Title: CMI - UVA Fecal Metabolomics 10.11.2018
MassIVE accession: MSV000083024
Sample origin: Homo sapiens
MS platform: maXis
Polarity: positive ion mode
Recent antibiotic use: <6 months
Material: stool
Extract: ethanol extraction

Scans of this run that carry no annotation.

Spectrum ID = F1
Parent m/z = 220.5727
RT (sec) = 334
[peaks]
mz:77.0367 | I:7
mz:79.0547 | I:3
mz:81.0319 | I:3
mz:95.0481 | I:4
mz:105.0327 | I:100
mz:132.9768 | I:3
mz:150.9820 | I:6
mz:160.9914 | I:5
mz:163.0075 | I:3
mz:163.0761 | I:26
mz:164.9832 | I:4
mz:170.9992 | I:3
mz:179.0009 | I:6
mz:182.9560 | I:3
mz:197.0117 | I:7
mz:209.0678 | I:11
mz:215.0191 | I:10
mz:218.0689 | I:3

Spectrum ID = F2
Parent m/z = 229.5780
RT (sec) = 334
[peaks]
mz:77.0374 | I:13
mz:90.9493 | I:3
mz:105.0323 | I:100
mz:117.0020 | I:7
mz:137.0576 | I:4
mz:147.9908 | I:4
mz:152.1152 | I:4
mz:157.0524 | I:5
mz:160.9898 | I:22
mz:173.0437 | I:4
mz:175.0893 | I:5
mz:179.0014 | I:16
mz:191.0605 | I:5
mz:193.1254 | I:6
mz:197.0120 | I:27
mz:209.0678 | I:8
mz:215.0250 | I:16
mz:218.0681 | I:6

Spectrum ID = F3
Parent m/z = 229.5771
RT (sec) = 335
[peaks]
mz:77.0380 | I:19
mz:85.0265 | I:5
mz:91.0519 | I:4
mz:96.0900 | I:5
mz:105.0334 | I:100
mz:136.9352 | I:6
mz:147.9849 | I:5
mz:160.9901 | I:23
mz:163.0725 | I:5
mz:169.0304 | I:5
mz:179.0011 | I:24
mz:195.0655 | I:4
mz:196.9763 | I:5
mz:197.0140 | I:39
mz:209.0677 | I:9
mz:210.0871 | I:7
mz:215.0252 | I:11
mz:218.0684 | I:22

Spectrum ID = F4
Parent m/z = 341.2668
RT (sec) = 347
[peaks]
mz:77.0390 | I:2
mz:89.0562 | I:2
mz:105.0326 | I:29
mz:106.0363 | I:2
mz:121.1021 | I:2
mz:123.1141 | I:3
mz:127.0736 | I:2
mz:146.1017 | I:2
mz:151.0765 | I:2
mz:163.0748 | I:32
mz:164.0790 | I:3
mz:202.0298 | I:2
mz:206.0157 | I:2
mz:264.2708 | I:5
mz:283.1271 | I:2
mz:285.2450 | I:2
mz:321.2494 | I:3
mz:341.2667 | I:100

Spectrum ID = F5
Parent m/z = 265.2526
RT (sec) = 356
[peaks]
mz:81.0691 | I:23
mz:83.0857 | I:24
mz:93.0703 | I:15
mz:95.0854 | I:43
mz:97.0643 | I:17
mz:97.1005 | I:27
mz:109.1016 | I:13
mz:111.0798 | I:10
mz:121.1013 | I:15
mz:125.1323 | I:9
mz:135.1171 | I:22
mz:137.1330 | I:11
mz:149.1322 | I:24
mz:163.1481 | I:22
mz:165.1613 | I:12
mz:247.2420 | I:51
mz:248.2443 | I:10
mz:265.2540 | I:100

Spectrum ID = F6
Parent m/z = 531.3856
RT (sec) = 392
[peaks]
mz:87.0450 | I:2
mz:133.0870 | I:2
mz:193.0662 | I:2
mz:206.0797 | I:2
mz:212.1323 | I:2
mz:233.1175 | I:3
mz:249.0988 | I:2
mz:271.1902 | I:2
mz:271.9962 | I:2
mz:303.2224 | I:2
mz:307.1723 | I:2
mz:318.2383 | I:2
mz:366.2463 | I:3
mz:425.2023 | I:3
mz:513.3552 | I:3
mz:529.3486 | I:4
mz:529.3786 | I:3
mz:531.3865 | I:100

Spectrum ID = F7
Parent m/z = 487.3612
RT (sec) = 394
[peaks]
mz:95.0832 | I:7
mz:97.1029 | I:7
mz:123.0738 | I:3
mz:145.1305 | I:3
mz:149.0947 | I:3
mz:149.1327 | I:5
mz:165.0881 | I:6
mz:166.9462 | I:5
mz:175.1117 | I:6
mz:193.0872 | I:4
mz:245.1363 | I:6
mz:283.1390 | I:4
mz:383.2690 | I:4
mz:450.3625 | I:3
mz:485.1146 | I:37
mz:485.3518 | I:9
mz:485.4214 | I:7
mz:487.3614 | I:100

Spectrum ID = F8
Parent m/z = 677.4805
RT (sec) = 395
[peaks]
mz:127.1168 | I:2
mz:201.1377 | I:2
mz:211.1022 | I:2
mz:227.1290 | I:4
mz:337.1027 | I:9
mz:338.1062 | I:3
mz:347.2574 | I:2
mz:365.1398 | I:18
mz:366.1395 | I:5
mz:401.2297 | I:2
mz:419.3241 | I:2
mz:447.2633 | I:2
mz:526.3048 | I:2
mz:645.4722 | I:2
mz:663.4437 | I:2
mz:675.4833 | I:2
mz:675.5173 | I:2
mz:677.4818 | I:100

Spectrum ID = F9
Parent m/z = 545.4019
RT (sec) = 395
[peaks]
mz:109.0989 | I:7
mz:111.1186 | I:3
mz:175.1447 | I:4
mz:184.1370 | I:3
mz:190.0574 | I:3
mz:227.1288 | I:10
mz:228.1346 | I:4
mz:233.0812 | I:4
mz:253.1471 | I:4
mz:261.1103 | I:4
mz:275.1876 | I:3
mz:337.1009 | I:4
mz:344.3103 | I:3
mz:405.2021 | I:3
mz:406.7591 | I:4
mz:449.3027 | I:4
mz:543.3693 | I:3
mz:545.4035 | I:100

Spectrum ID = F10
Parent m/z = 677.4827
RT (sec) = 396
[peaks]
mz:109.0984 | I:3
mz:133.1015 | I:4
mz:157.1024 | I:5
mz:161.1306 | I:3
mz:178.1222 | I:3
mz:184.0700 | I:4
mz:227.1301 | I:4
mz:337.0987 | I:7
mz:338.1072 | I:4
mz:365.1379 | I:14
mz:366.1492 | I:5
mz:381.3894 | I:3
mz:421.2122 | I:3
mz:458.2217 | I:3
mz:591.3277 | I:3
mz:674.3923 | I:4
mz:675.4184 | I:4
mz:677.4784 | I:100

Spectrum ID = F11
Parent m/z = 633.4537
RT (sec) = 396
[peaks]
mz:89.0589 | I:2
mz:107.0877 | I:2
mz:115.9763 | I:2
mz:135.1182 | I:3
mz:177.1143 | I:3
mz:181.0830 | I:5
mz:199.1518 | I:3
mz:221.0837 | I:2
mz:247.0668 | I:2
mz:311.2578 | I:3
mz:317.1791 | I:4
mz:349.2266 | I:2
mz:425.3284 | I:2
mz:630.2344 | I:2
mz:630.4045 | I:3
mz:631.3547 | I:2
mz:631.4260 | I:7
mz:633.4570 | I:100

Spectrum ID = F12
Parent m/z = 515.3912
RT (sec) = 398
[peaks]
mz:81.0675 | I:5
mz:83.0851 | I:9
mz:123.0397 | I:4
mz:133.0854 | I:4
mz:149.0978 | I:4
mz:178.0891 | I:5
mz:182.1051 | I:5
mz:183.1035 | I:7
mz:197.1163 | I:5
mz:283.0821 | I:5
mz:283.2593 | I:5
mz:320.2371 | I:5
mz:363.1745 | I:7
mz:472.3430 | I:5
mz:480.3753 | I:6
mz:490.8170 | I:4
mz:513.3685 | I:6
mz:515.3915 | I:100

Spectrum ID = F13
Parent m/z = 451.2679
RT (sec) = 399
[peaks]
mz:85.0983 | I:7
mz:89.0596 | I:10
mz:95.0846 | I:7
mz:99.1197 | I:3
mz:131.0844 | I:4
mz:133.0845 | I:4
mz:172.1252 | I:3
mz:199.1122 | I:3
mz:199.1550 | I:3
mz:209.1227 | I:4
mz:224.0510 | I:4
mz:239.1487 | I:3
mz:329.3198 | I:4
mz:431.3462 | I:6
mz:432.3503 | I:5
mz:435.3647 | I:4
mz:449.3176 | I:11
mz:451.2701 | I:100

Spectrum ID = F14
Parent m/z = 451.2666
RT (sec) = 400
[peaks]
mz:93.0701 | I:4
mz:95.0844 | I:9
mz:109.0287 | I:4
mz:109.0952 | I:5
mz:129.0559 | I:4
mz:133.0801 | I:5
mz:149.0958 | I:6
mz:167.0896 | I:5
mz:177.1090 | I:5
mz:225.1443 | I:5
mz:231.1355 | I:5
mz:239.1456 | I:4
mz:289.1803 | I:5
mz:325.2841 | I:4
mz:395.3335 | I:4
mz:431.2724 | I:4
mz:449.3174 | I:9
mz:451.2664 | I:100

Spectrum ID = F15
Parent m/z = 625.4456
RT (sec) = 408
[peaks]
mz:95.0864 | I:7
mz:121.0994 | I:7
mz:129.0690 | I:7
mz:133.0983 | I:8
mz:137.1298 | I:7
mz:157.0984 | I:7
mz:159.0813 | I:6
mz:167.9403 | I:6
mz:173.1333 | I:7
mz:191.1097 | I:7
mz:237.1603 | I:8
mz:246.9207 | I:9
mz:247.9295 | I:9
mz:427.3488 | I:6
mz:437.3453 | I:16
mz:622.0281 | I:100
mz:623.0294 | I:31
mz:625.4466 | I:13

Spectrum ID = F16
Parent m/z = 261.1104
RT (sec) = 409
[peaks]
mz:105.0700 | I:11
mz:106.9294 | I:8
mz:109.1053 | I:9
mz:115.9634 | I:10
mz:136.9268 | I:12
mz:141.9575 | I:11
mz:144.0564 | I:10
mz:153.9558 | I:10
mz:154.0799 | I:13
mz:161.1308 | I:8
mz:174.9737 | I:9
mz:174.9928 | I:8
mz:182.0641 | I:14
mz:207.0712 | I:8
mz:213.8783 | I:7
mz:247.0494 | I:12
mz:259.2082 | I:9
mz:261.1123 | I:100

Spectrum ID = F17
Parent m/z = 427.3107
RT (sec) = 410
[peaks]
mz:83.0837 | I:13
mz:95.0847 | I:27
mz:103.0521 | I:16
mz:112.0251 | I:14
mz:112.1168 | I:14
mz:120.0810 | I:100
mz:155.1044 | I:13
mz:166.0884 | I:58
mz:259.1843 | I:13
mz:315.7980 | I:16
mz:340.2842 | I:18
mz:341.2855 | I:13
mz:382.3389 | I:13
mz:409.3405 | I:13
mz:410.3434 | I:15
mz:411.3199 | I:17
mz:421.2330 | I:13
mz:427.3114 | I:87

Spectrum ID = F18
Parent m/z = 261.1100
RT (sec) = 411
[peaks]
mz:81.0737 | I:4
mz:95.0866 | I:8
mz:96.0888 | I:5
mz:147.0578 | I:5
mz:165.1247 | I:7
mz:185.1290 | I:5
mz:194.0170 | I:5
mz:220.8989 | I:6
mz:221.1269 | I:3
mz:243.1376 | I:5
mz:243.8813 | I:4
mz:245.2355 | I:7
mz:261.1127 | I:100

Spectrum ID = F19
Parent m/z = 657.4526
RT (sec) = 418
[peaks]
mz:93.0703 | I:6
mz:107.0868 | I:6
mz:108.0861 | I:4
mz:125.0964 | I:8
mz:159.1179 | I:5
mz:163.1509 | I:7
mz:163.9863 | I:5
mz:207.0039 | I:5
mz:243.2056 | I:5
mz:259.1597 | I:5
mz:331.7957 | I:4
mz:341.1550 | I:6
mz:363.2184 | I:4
mz:365.1339 | I:5
mz:654.3824 | I:7
mz:655.4017 | I:11
mz:655.4810 | I:5
mz:657.4547 | I:100

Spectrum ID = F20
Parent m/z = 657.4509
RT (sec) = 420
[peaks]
mz:104.0763 | I:6
mz:129.0617 | I:3
mz:147.1155 | I:3
mz:163.1008 | I:3
mz:223.1349 | I:4
mz:227.1297 | I:7
mz:241.1006 | I:4
mz:245.1412 | I:4
mz:259.1786 | I:4
mz:341.1627 | I:4
mz:513.2437 | I:4
mz:514.3521 | I:4
mz:653.9819 | I:5
mz:654.3931 | I:8
mz:654.4597 | I:4
mz:654.5314 | I:4
mz:655.4341 | I:8
mz:657.4548 | I:100

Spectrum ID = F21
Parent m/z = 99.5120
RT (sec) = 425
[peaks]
mz:78.9983 | I:12
mz:79.9978 | I:9
mz:86.1029 | I:6
mz:88.0042 | I:100
mz:97.0094 | I:90
mz:97.0940 | I:9
mz:97.9530 | I:14
mz:98.0031 | I:23

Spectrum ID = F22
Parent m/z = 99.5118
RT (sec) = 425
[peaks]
mz:76.9313 | I:5
mz:78.9993 | I:21
mz:80.0014 | I:8
mz:85.0229 | I:4
mz:88.0040 | I:46
mz:88.9994 | I:8
mz:96.0074 | I:12
mz:97.0098 | I:100
mz:97.1018 | I:7
mz:98.0072 | I:36

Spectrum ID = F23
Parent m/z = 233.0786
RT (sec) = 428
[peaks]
mz:120.9656 | I:8
mz:121.0992 | I:14
mz:144.0869 | I:18
mz:149.9541 | I:17
mz:150.9916 | I:14
mz:156.9708 | I:14
mz:159.1188 | I:13
mz:163.0748 | I:12
mz:169.9487 | I:12
mz:188.0896 | I:10
mz:188.9885 | I:13
mz:212.9450 | I:13
mz:217.1081 | I:13
mz:233.0769 | I:100

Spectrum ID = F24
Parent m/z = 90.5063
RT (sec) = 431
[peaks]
mz:78.9980 | I:50
mz:86.1006 | I:31
mz:88.0035 | I:100
mz:89.0012 | I:10

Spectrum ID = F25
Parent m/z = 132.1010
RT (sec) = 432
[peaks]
mz:86.0969 | I:100
mz:92.9012 | I:8
mz:97.0081 | I:18
mz:98.0067 | I:9
mz:115.9621 | I:9
mz:116.9432 | I:8
mz:116.9694 | I:7
mz:120.9637 | I:3
mz:132.1016 | I:35

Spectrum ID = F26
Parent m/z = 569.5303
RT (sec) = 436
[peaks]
mz:75.0249 | I:13
mz:77.0048 | I:17
mz:95.0492 | I:10
mz:111.0627 | I:6
mz:123.1193 | I:7
mz:125.1344 | I:7
mz:127.0813 | I:7
mz:127.0931 | I:7
mz:167.1826 | I:8
mz:169.0946 | I:9
mz:179.1796 | I:7
mz:181.0806 | I:6
mz:215.0142 | I:6
mz:317.2451 | I:6
mz:535.3209 | I:7
mz:567.3685 | I:8
mz:567.4345 | I:7
mz:569.5350 | I:100

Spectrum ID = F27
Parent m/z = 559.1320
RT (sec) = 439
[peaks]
mz:87.0439 | I:5
mz:95.0470 | I:5
mz:101.0609 | I:6
mz:152.0290 | I:6
mz:181.0547 | I:6
mz:193.0506 | I:6
mz:207.0266 | I:5
mz:223.0625 | I:5
mz:228.0419 | I:7
mz:233.1196 | I:5
mz:239.2460 | I:6
mz:245.1459 | I:7
mz:284.1649 | I:5
mz:371.0990 | I:8
mz:556.3648 | I:5
mz:556.4623 | I:5
mz:557.3602 | I:5
mz:559.1358 | I:100

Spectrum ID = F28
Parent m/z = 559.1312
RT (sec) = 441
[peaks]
mz:83.0468 | I:9
mz:91.0496 | I:9
mz:95.0860 | I:15
mz:99.0801 | I:8
mz:120.0920 | I:9
mz:223.0694 | I:9
mz:233.1208 | I:8
mz:245.1451 | I:8
mz:250.9460 | I:8
mz:279.1525 | I:8
mz:295.0431 | I:9
mz:299.0668 | I:9
mz:301.1611 | I:10
mz:314.2772 | I:12
mz:383.3096 | I:8
mz:526.5155 | I:10
mz:539.3931 | I:16
mz:559.1345 | I:100

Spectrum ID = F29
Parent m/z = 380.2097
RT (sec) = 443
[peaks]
mz:116.9843 | I:28
mz:131.0009 | I:44
mz:142.9980 | I:33
mz:155.0159 | I:34
mz:167.0045 | I:28
mz:170.9993 | I:64
mz:174.9874 | I:73
mz:184.9830 | I:45
mz:185.0105 | I:63
mz:189.0059 | I:83
mz:190.9979 | I:31
mz:199.0277 | I:29
mz:203.0212 | I:68
mz:213.0182 | I:36
mz:337.1667 | I:34
mz:339.1906 | I:35
mz:341.1849 | I:29
mz:357.1948 | I:100

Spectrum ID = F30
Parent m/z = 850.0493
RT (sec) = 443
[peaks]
mz:153.9871 | I:4
mz:154.1004 | I:4
mz:166.0279 | I:4
mz:215.0219 | I:4
mz:227.9252 | I:9
mz:229.9209 | I:4
mz:230.9268 | I:5
mz:245.9336 | I:15
mz:248.9205 | I:6
mz:252.1330 | I:4
mz:415.1836 | I:5
mz:449.3206 | I:7
mz:543.9722 | I:5
mz:635.9598 | I:6
mz:675.9884 | I:7
mz:808.0005 | I:100
mz:808.9996 | I:13
mz:850.0513 | I:5
